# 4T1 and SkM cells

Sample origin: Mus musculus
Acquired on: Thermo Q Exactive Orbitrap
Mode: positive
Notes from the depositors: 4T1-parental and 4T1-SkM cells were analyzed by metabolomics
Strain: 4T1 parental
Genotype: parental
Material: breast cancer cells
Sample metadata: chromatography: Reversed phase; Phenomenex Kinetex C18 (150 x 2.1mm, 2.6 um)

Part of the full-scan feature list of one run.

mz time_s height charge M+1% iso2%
206.886 193 2.6e3 - - -
120.056 193 2.3e3 - - -
319.284 193 1.6e3 - - -
152.017 193 1.6e3 - - -
81.988 193 2.4e3 - - -
102.077 193 1.7e3 - - -
137.071 194 2.2e3 - - -
416.267 194 1.6e3 - - -
100.063 194 1.6e4 - - -
85.040 194 1.0e4 - - -
135.079 194 3.4e3 - - -
151.087 195 2.1e3 - - -
231.120 195 2.8e3 - - -
377.212 195 1.7e3 - - -
104.107 196 3.1e5 - - -
334.295 196 1.9e5 1 21 -
74.096 196 1.9e5 1 5 -
106.951 196 1.1e4 - - -
284.295 196 8.8e3 - - -
491.299 196 6.8e3 - - -
356.277 196 4.6e3 - - -
457.276 196 4.0e3 - - -
111.092 196 3.1e3 - - -
134.096 196 3.0e3 - - -
382.316 196 2.6e3 - - -
319.224 196 2.6e3 - - -
127.123 196 1.9e3 - - -
259.151 196 1.9e3 - - -
114.128 196 1.7e3 - - -
178.036 196 1.7e3 - - -
171.186 196 1.6e3 - - -
198.004 196 1.5e3 - - -
129.139 196 1.5e3 - - -
192.138 196 1.8e3 - - -
127.050 196 1.7e3 - - -
360.311 196 1.6e3 - - -
310.310 197 3.8e4 1 23 -
138.017 197 1.8e3 - - -
72.044 197 1.6e3 - - -
182.985 197 1.5e3 - - -
104.024 197 2.0e3 - - -
87.092 197 1.8e3 - - -
224.993 197 1.8e3 - - -
214.150 197 1.7e3 - - -
167.101 197 1.6e3 - - -
340.348 197 1.5e3 - - -
225.992 198 1.8e3 - - -
100.063 198 1.2e4 - - -
85.040 198 8.3e3 - - -
152.022 199 2.6e3 - - -
429.318 199 2.4e3 - - -
175.002 199 2.4e3 - - -
194.096 199 2.3e3 - - -
174.149 199 2.1e3 - - -
247.167 199 1.9e3 - - -
158.118 199 1.7e3 - - -
272.222 199 1.6e3 - - -
91.006 199 8.0e3 - - -
342.861 200 4.0e3 - - -
290.847 200 2.5e3 - - -
494.809 200 2.2e3 - - -
644.589 200 1.6e3 - - -
182.018 200 1.5e3 - - -
492.302 200 2.5e3 - - -
382.316 200 2.1e3 - - -
462.862 200 1.9e3 - - -
167.093 201 2.6e3 - - -
112.519 201 2.4e3 - - -
100.039 201 2.2e3 - - -
137.082 201 1.8e3 - - -
336.326 202 1.0e4 - - -
153.090 202 2.4e3 - - -
179.093 202 1.4e4 - - -
304.300 203 1.7e3 - - -
100.063 203 1.1e4 - - -
94.053 203 6.1e3 - - -
72.068 203 2.4e3 - - -
482.405 203 1.9e3 - - -
732.609 203 1.6e3 - - -
364.357 203 1.5e3 - - -
91.006 204 7.1e3 - - -
126.093 204 2.0e3 - - -
140.082 204 4.4e3 - - -
260.897 204 1.5e3 - - -
112.051 204 1.5e3 - - -
112.063 205 4.6e3 - - -
186.185 205 2.0e3 - - -
113.035 205 1.9e3 - - -
159.028 205 1.7e3 - - -
123.100 205 1.7e3 - - -
68.050 206 3.6e3 - - -
168.077 206 2.2e3 - - -
194.096 206 2.1e3 - - -
443.334 206 2.1e3 - - -
438.378 206 1.6e3 - - -
666.603 206 1.8e3 - - -
100.076 207 6.1e4 - - -
391.284 207 3.8e4 1 22 -
79.990 207 2.6e4 - - -
291.272 207 2.1e4 1 11 -
